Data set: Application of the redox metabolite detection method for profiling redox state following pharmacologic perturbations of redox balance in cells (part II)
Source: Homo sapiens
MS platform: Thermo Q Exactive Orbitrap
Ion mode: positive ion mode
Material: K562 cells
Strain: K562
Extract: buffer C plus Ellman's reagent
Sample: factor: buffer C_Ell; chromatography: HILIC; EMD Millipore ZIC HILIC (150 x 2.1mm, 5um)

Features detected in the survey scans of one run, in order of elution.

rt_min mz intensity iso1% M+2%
0.22 144.927 5.5e5 - -
0.22 112.076 5.1e4 - -
0.22 252.025 5.0e4 - -
0.27 360.310 6.2e4 - -
0.37 74.080 1.8e5 - -
0.37 149.013 5.2e4 - -
0.47 209.165 4.9e4 - -
0.49 107.070 4.9e4 - -
0.52 144.982 3.9e5 - -
0.52 146.980 1.7e5 - -
0.52 220.133 5.8e4 - -
0.52 74.010 5.6e4 - -
0.59 114.091 6.5e5 - -
0.64 74.103 8.0e4 - -
0.69 210.181 1.4e5 - -
0.74 74.094 3.9e5 - -
0.77 74.113 1.4e5 - -
0.82 74.103 6.4e4 - -
0.82 399.394 5.3e4 - -
0.82 269.866 4.9e4 - -
0.84 75.103 7.8e4 - -
0.92 162.907 1.7e5 - -
0.92 284.814 6.9e4 - -
0.92 247.884 5.1e4 - -
0.94 184.889 2.7e5 - -
0.94 200.863 9.0e4 - -
0.97 74.104 5.1e4 - -
0.99 113.107 1.0e6 - -
0.99 132.065 5.0e4 - -
0.99 194.140 4.9e4 - -
0.99 373.994 4.8e4 - -
1.03 403.304 6.0e4 - -
1.03 214.180 5.8e4 - -
1.10 224.881 1.5e5 - -
1.10 139.106 5.5e4 - -
1.14 472.362 7.1e4 - -
1.14 240.855 6.7e4 - -
1.14 141.091 5.3e4 - -
1.14 171.185 4.9e4 - -
1.14 328.232 4.9e4 - -
1.14 737.545 4.8e4 - -
1.21 114.091 5.6e5 - -
1.21 102.091 5.3e4 - -
1.25 257.153 4.8e4 - -
1.32 74.079 1.1e5 - -
1.36 137.107 5.4e4 - -
1.36 426.209 5.1e4 - -
1.39 237.196 5.8e5 - -
1.39 234.917 1.8e5 - -
1.39 184.920 5.4e4 - -
1.39 362.023 5.1e4 - -
1.43 74.094 2.4e5 - -
1.43 400.243 5.1e4 - -
1.43 171.100 5.0e4 - -
1.46 74.094 2.1e5 - -
1.46 274.910 1.3e5 - -
1.61 603.534 1.0e6 - -
1.61 113.107 8.3e5 - -
1.61 538.518 7.6e5 - -
1.61 902.574 7.1e5 - -
1.65 536.164 8.4e5 - -
1.65 796.580 6.7e5 - -
1.65 758.219 6.3e5 53 -
1.65 816.587 6.3e5 - -
1.65 89.618 6.0e5 - -
1.65 89.617 5.3e5 - -
1.65 537.165 5.3e5 - -
1.65 852.554 5.2e5 - -
1.65 700.569 5.2e5 - -
1.65 778.573 5.0e5 - -
1.65 864.639 4.4e5 - -
1.65 700.525 4.1e5 - -
1.68 764.555 9.3e5 56 -
1.68 858.596 8.7e5 - -
1.68 664.526 8.6e5 - -
1.68 840.643 8.1e5 60 -
1.68 89.842 7.4e5 - -
1.68 771.569 7.1e5 - -
1.68 86.951 6.8e5 - -
1.68 87.175 6.3e5 - -
1.68 86.950 5.9e5 - -
1.68 728.556 5.8e5 - -
1.68 743.541 5.7e5 - -
1.68 89.841 5.2e5 - -
1.68 92.733 5.0e5 - -
1.68 738.504 4.8e5 - -
1.68 87.174 4.8e5 - -
1.68 799.601 4.6e5 - -
1.68 728.520 4.3e5 - -
1.68 92.731 4.1e5 - -
1.68 740.555 3.9e5 - -
1.68 79.840 3.7e5 - -
1.68 87.286 3.7e5 - -
1.68 82.731 3.6e5 - -
1.68 82.950 3.6e5 - -
1.68 82.730 3.6e5 - -
1.68 81.616 3.5e5 - -
1.68 92.508 3.4e5 - -
1.68 81.169 3.3e5 - -
1.68 86.727 3.2e5 - -
1.68 87.061 3.2e5 - -
1.68 90.065 3.1e5 - -
1.68 86.726 2.8e5 - -
1.68 91.771 2.2e5 - -
1.68 90.290 2.0e5 - -
1.72 774.561 1.1e6 - -
1.72 125.000 1.0e6 - -
1.72 692.520 1.0e6 44 -
1.72 84.730 9.8e5 - -
1.72 761.643 9.1e5 - -
1.72 78.502 9.1e5 - -
1.72 770.565 8.0e5 - -
1.72 761.513 7.8e5 - -
1.72 82.955 7.3e5 - -
1.72 87.623 7.2e5 - -
1.72 742.535 7.1e5 - -
1.72 779.538 5.8e5 - -
1.72 82.953 5.7e5 - -
1.72 364.341 5.7e5 - -
1.72 401.340 5.5e5 - -
1.72 800.649 5.4e5 - -
1.72 87.621 5.1e5 - -
1.72 190.145 4.9e5 - -
1.72 78.615 4.8e5 - -
1.72 468.389 4.6e5 - -
1.72 78.614 4.3e5 - -
1.72 79.841 4.3e5 - -
1.72 78.279 4.2e5 - -
1.72 820.582 4.0e5 - -
1.72 78.285 3.9e5 - -
1.72 78.278 3.7e5 - -
1.72 89.729 3.7e5 - -
1.72 83.067 3.7e5 - -
1.72 89.953 3.6e5 - -
1.72 87.734 3.5e5 - -
1.72 87.734 3.3e5 - -
1.72 83.066 3.3e5 - -
1.72 797.586 3.0e5 - -
1.72 81.170 2.8e5 - -
1.72 75.388 1.9e5 - -
1.75 78.174 8.1e5 - -
1.75 798.597 7.7e5 - -
1.75 812.669 7.7e5 - -
1.75 78.173 5.9e5 - -
1.75 326.305 5.5e5 - -
1.79 689.557 1.0e6 - -
1.79 425.010 7.2e5 - -
1.79 568.338 5.7e5 - -
1.79 406.999 4.8e5 - -
1.79 694.563 4.8e5 - -
1.79 356.351 3.8e5 - -
1.79 674.509 3.6e5 - -
1.79 287.148 3.1e5 - -
1.79 172.115 2.2e5 - -
1.82 785.648 8.8e5 - -
1.82 332.206 8.6e5 - -
1.82 456.052 8.1e5 - -
1.82 280.263 6.6e5 - -
1.82 409.178 6.5e5 - -
1.82 459.993 6.4e5 - -
1.82 502.039 6.2e5 - -
1.82 296.258 5.2e5 - -
1.82 700.568 3.7e5 - -
1.82 369.350 3.6e5 - -
1.82 524.298 3.5e5 - -
1.82 399.113 3.3e5 - -
1.82 382.294 3.3e5 - -
1.82 538.518 3.1e5 - -
1.82 144.982 2.2e5 - -
1.82 757.620 2.1e5 - -
1.86 345.274 8.6e5 - -
1.86 508.375 7.7e5 - -
1.86 316.320 7.2e5 - -
1.86 454.292 7.0e5 - -
1.86 570.354 5.7e5 - -
1.86 510.355 5.6e5 - -
1.86 466.328 5.6e5 - -
1.86 544.339 5.6e5 - -
1.86 550.386 5.5e5 - -
1.86 330.336 5.0e5 - -
1.86 342.299 4.7e5 - -
1.86 722.595 4.7e5 - -
1.86 343.331 4.6e5 - -
1.86 464.312 4.4e5 - -
1.86 508.339 3.6e5 - -
1.86 237.184 3.4e5 - -
1.86 510.391 3.4e5 - -
1.86 356.242 3.3e5 - -
1.86 798.632 3.3e5 - -
1.86 332.330 3.0e5 - -
1.86 277.198 2.9e5 - -
1.86 358.367 2.4e5 - -
1.89 643.224 7.2e5 - -
1.89 191.164 6.3e5 - -
1.89 282.278 3.3e5 - -
1.89 138.102 3.3e5 - -
1.89 302.304 3.3e5 - -
1.93 480.344 9.3e5 32 -
1.93 209.153 7.4e5 - -
1.93 163.075 5.7e5 - -
